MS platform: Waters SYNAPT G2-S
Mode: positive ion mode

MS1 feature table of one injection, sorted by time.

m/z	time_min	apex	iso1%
767.396	10.24	4.8e2	-
276.093	10.24	4.8e2	-
286.309	10.24	4.6e2	-
528.200	10.24	4.5e2	-
271.128	10.26	4.7e2	-
260.093	10.27	5.8e2	-
374.139	10.27	5.7e2	-
347.132	10.27	7.4e2	-
647.310	10.27	5.0e2	-
485.202	10.29	8.3e2	-
772.355	10.29	6.0e2	-
163.075	10.29	5.2e2	-
502.218	10.29	4.8e2	-
447.132	10.29	4.5e2	-
982.277	10.31	8.2e2	-
433.173	10.31	6.3e2	-
415.174	10.31	5.9e2	-
155.089	10.31	8.6e2	-
278.103	10.31	7.2e2	-
604.281	10.31	5.1e2	-
674.313	10.31	8.1e2	-
625.322	10.31	7.3e2	-
330.103	10.31	6.9e2	-
324.157	10.31	6.8e2	-
505.236	10.31	5.4e2	-
542.219	10.31	5.1e2	-
474.191	10.31	4.8e2	-
462.194	10.32	7.0e2	-
457.161	10.32	5.0e2	-
386.124	10.32	4.9e2	-
1056.295	10.32	4.8e2	-
513.348	10.33	7.0e2	-
631.279	10.33	5.6e2	-
449.198	10.33	5.5e2	-
520.233	10.33	5.4e2	-
572.240	10.33	5.2e2	-
388.154	10.33	4.5e2	-
328.120	10.33	7.6e2	-
258.080	10.33	5.0e2	-
275.102	10.33	4.8e2	-
507.212	10.33	4.6e2	-
513.352	10.34	8.0e2	-
290.104	10.34	6.2e2	-
295.127	10.35	8.2e2	-
489.188	10.35	6.8e2	-
528.201	10.35	6.0e2	-
462.204	10.35	5.9e2	-
341.181	10.35	4.9e2	-
391.171	10.35	4.7e2	-
514.353	10.35	4.6e2	-
401.263	10.35	7.2e2	-
333.144	10.35	5.5e2	-
575.236	10.35	5.4e2	-
227.109	10.35	5.3e2	-
431.162	10.35	5.1e2	-
312.155	10.35	4.9e2	-
533.246	10.35	4.8e2	-
909.252	10.37	7.2e2	48
466.237	10.37	5.9e2	-
485.208	10.37	7.6e2	-
236.091	10.37	7.4e2	-
258.109	10.37	6.4e2	-
363.160	10.37	5.4e2	-
659.242	10.37	4.6e2	-
407.681	10.37	4.5e2	-
647.303	10.37	7.4e2	-
560.238	10.37	6.1e2	-
352.217	10.37	5.6e2	-
251.040	10.37	5.4e2	-
740.384	10.37	5.3e2	-
687.199	10.37	5.0e2	-
533.222	10.37	4.7e2	-
375.094	10.38	6.3e2	-
418.151	10.38	6.1e2	-
396.195	10.38	5.0e2	-
517.166	10.38	4.8e2	-
1056.294	10.39	4.8e2	-
363.156	10.40	5.6e2	-
643.269	10.41	8.3e2	-
489.208	10.41	7.5e2	-
621.290	10.41	5.9e2	-
292.121	10.41	5.0e2	-
714.303	10.41	4.8e2	-
544.168	10.41	4.6e2	-
505.231	10.41	5.7e2	-
227.112	10.41	5.6e2	-
412.217	10.41	5.4e2	-
438.188	10.41	4.9e2	-
423.195	10.41	4.5e2	-
599.237	10.46	5.2e2	-
392.155	10.46	5.0e2	-
374.339	10.46	4.6e2	-
462.208	10.48	6.6e2	-
559.250	10.48	7.4e2	-
981.276	10.48	6.7e2	-
599.299	10.48	5.7e2	-
379.133	10.48	5.6e2	-
330.099	10.48	5.2e2	-
450.174	10.48	5.2e2	-
557.216	10.48	4.8e2	-
